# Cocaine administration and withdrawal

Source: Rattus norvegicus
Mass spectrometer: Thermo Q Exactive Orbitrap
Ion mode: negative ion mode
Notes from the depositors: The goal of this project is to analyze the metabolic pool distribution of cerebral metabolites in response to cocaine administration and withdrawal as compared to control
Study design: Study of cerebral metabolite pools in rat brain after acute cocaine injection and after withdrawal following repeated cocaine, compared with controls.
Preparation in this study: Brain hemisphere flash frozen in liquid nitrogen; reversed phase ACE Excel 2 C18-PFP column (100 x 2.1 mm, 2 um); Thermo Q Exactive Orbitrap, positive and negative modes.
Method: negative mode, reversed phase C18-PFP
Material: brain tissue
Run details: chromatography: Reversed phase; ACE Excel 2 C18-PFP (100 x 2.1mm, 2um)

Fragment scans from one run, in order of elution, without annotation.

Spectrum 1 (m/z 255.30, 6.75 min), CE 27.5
peaks = [
    (210.01, 5),
    (211.00, 18),
    (226.91, 4),
    (235.81, 7),
    (236.88, 100),
    (237.89, 11),
    (240.39, 6),
    (245.29, 9),
    (246.05, 17),
    (255.15, 32)
]

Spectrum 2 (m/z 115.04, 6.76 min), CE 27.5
peaks = [
    (70.93, 2),
    (96.87, 2),
    (114.87, 100)
]

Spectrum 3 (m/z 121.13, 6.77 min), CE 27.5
peaks = [
    (76.98, 3),
    (120.98, 100)
]

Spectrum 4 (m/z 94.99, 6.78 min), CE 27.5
peaks = [
    (94.21, 8),
    (94.93, 100)
]

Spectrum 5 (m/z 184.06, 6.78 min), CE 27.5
peaks = [
    (83.10, 12),
    (89.02, 26),
    (98.92, 11),
    (109.14, 34),
    (113.09, 13),
    (119.07, 11),
    (138.99, 100),
    (141.11, 39),
    (165.08, 51),
    (165.94, 9)
]

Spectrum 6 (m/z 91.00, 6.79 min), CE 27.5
peaks = [
    (59.00, 5),
    (70.95, 10),
    (89.03, 3),
    (91.03, 100)
]

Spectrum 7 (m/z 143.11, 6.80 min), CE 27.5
peaks = [
    (71.17, 1),
    (97.81, 1),
    (98.92, 5),
    (99.80, 2),
    (109.97, 1),
    (112.87, 1),
    (113.94, 1),
    (125.04, 5),
    (143.04, 100)
]

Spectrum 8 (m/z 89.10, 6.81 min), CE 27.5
peaks = [
    (59.02, 1),
    (89.05, 100)
]

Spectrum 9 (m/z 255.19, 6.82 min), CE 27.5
peaks = [
    (179.77, 4),
    (209.59, 4),
    (211.08, 36),
    (232.67, 11),
    (236.02, 23),
    (236.97, 100),
    (238.08, 6),
    (246.21, 11),
    (247.10, 24),
    (255.19, 59)
]

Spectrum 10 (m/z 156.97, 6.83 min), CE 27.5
peaks = [
    (98.92, 1),
    (100.98, 1),
    (111.91, 1),
    (112.96, 10),
    (126.93, 1),
    (128.03, 1),
    (138.19, 1),
    (139.06, 15),
    (157.05, 100)
]

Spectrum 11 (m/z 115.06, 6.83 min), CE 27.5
peaks = [
    (71.11, 2),
    (96.93, 2),
    (115.05, 100)
]

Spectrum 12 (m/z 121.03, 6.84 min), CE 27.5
peaks = [
    (77.02, 5),
    (92.88, 1),
    (121.02, 100)
]

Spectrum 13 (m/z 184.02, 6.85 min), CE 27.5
peaks = [
    (68.99, 21),
    (89.01, 61),
    (93.07, 14),
    (101.04, 25),
    (109.03, 18),
    (124.92, 28),
    (139.03, 85),
    (155.07, 19),
    (164.92, 100),
    (165.96, 13)
]

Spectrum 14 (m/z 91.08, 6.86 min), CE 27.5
peaks = [
    (58.92, 7),
    (70.99, 7),
    (88.90, 5),
    (90.94, 100)
]

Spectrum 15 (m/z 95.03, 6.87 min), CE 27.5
peaks = [
    (93.93, 5),
    (94.91, 100)
]

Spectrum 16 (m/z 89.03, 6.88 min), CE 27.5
peaks = [
    (87.88, 7),
    (88.92, 100)
]

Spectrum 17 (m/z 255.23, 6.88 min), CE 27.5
peaks = [
    (195.13, 9),
    (197.08, 6),
    (199.05, 8),
    (211.02, 13),
    (212.10, 6),
    (236.02, 14),
    (236.96, 100),
    (245.89, 40),
    (246.89, 12),
    (254.99, 35)
]

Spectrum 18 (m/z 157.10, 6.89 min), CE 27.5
peaks = [
    (97.01, 2),
    (98.92, 1),
    (111.03, 1),
    (112.02, 1),
    (113.01, 11),
    (124.95, 1),
    (129.07, 2),
    (138.03, 1),
    (139.07, 8),
    (157.07, 100)
]

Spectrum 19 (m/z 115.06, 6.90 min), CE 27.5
peaks = [
    (71.05, 1),
    (97.02, 1),
    (114.91, 100)
]

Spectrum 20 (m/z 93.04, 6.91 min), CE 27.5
peaks = [
    (72.93, 1),
    (92.91, 100)
]

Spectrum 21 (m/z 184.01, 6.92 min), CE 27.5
peaks = [
    (89.05, 82),
    (93.11, 18),
    (124.90, 22),
    (139.05, 84),
    (140.04, 36),
    (141.03, 24),
    (147.12, 19),
    (155.04, 33),
    (164.97, 100),
    (165.85, 23)
]

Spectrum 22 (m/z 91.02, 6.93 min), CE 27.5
peaks = [
    (58.97, 6),
    (70.93, 7),
    (88.81, 4),
    (90.99, 100)
]

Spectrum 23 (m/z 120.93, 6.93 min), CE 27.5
peaks = [
    (77.06, 3),
    (91.97, 1),
    (120.91, 100)
]

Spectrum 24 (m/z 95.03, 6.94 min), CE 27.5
peaks = [
    (94.05, 10),
    (94.95, 100)
]

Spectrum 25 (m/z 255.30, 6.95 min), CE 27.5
peaks = [
    (193.20, 4),
    (210.93, 7),
    (212.05, 11),
    (224.12, 7),
    (236.08, 8),
    (236.89, 100),
    (238.07, 7),
    (245.43, 20),
    (246.79, 22),
    (255.28, 37)
]

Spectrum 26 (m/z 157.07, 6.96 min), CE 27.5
peaks = [
    (70.94, 1),
    (98.10, 1),
    (100.88, 2),
    (111.00, 1),
    (112.06, 2),
    (113.08, 5),
    (114.12, 1),
    (128.89, 1),
    (139.03, 5),
    (157.01, 100)
]

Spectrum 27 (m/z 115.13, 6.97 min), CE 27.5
peaks = [
    (71.00, 1),
    (96.98, 1),
    (114.90, 100)
]

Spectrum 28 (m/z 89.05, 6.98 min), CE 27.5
peaks = [
    (88.06, 13),
    (88.90, 100)
]

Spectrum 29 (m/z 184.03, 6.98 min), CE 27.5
peaks = [
    (88.94, 73),
    (101.03, 13),
    (108.93, 23),
    (110.01, 15),
    (125.04, 13),
    (139.09, 100),
    (140.00, 14),
    (164.95, 93),
    (165.89, 16),
    (167.22, 19)
]

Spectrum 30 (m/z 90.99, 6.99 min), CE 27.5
peaks = [
    (58.98, 8),
    (70.90, 7),
    (89.06, 5),
    (90.87, 100)
]
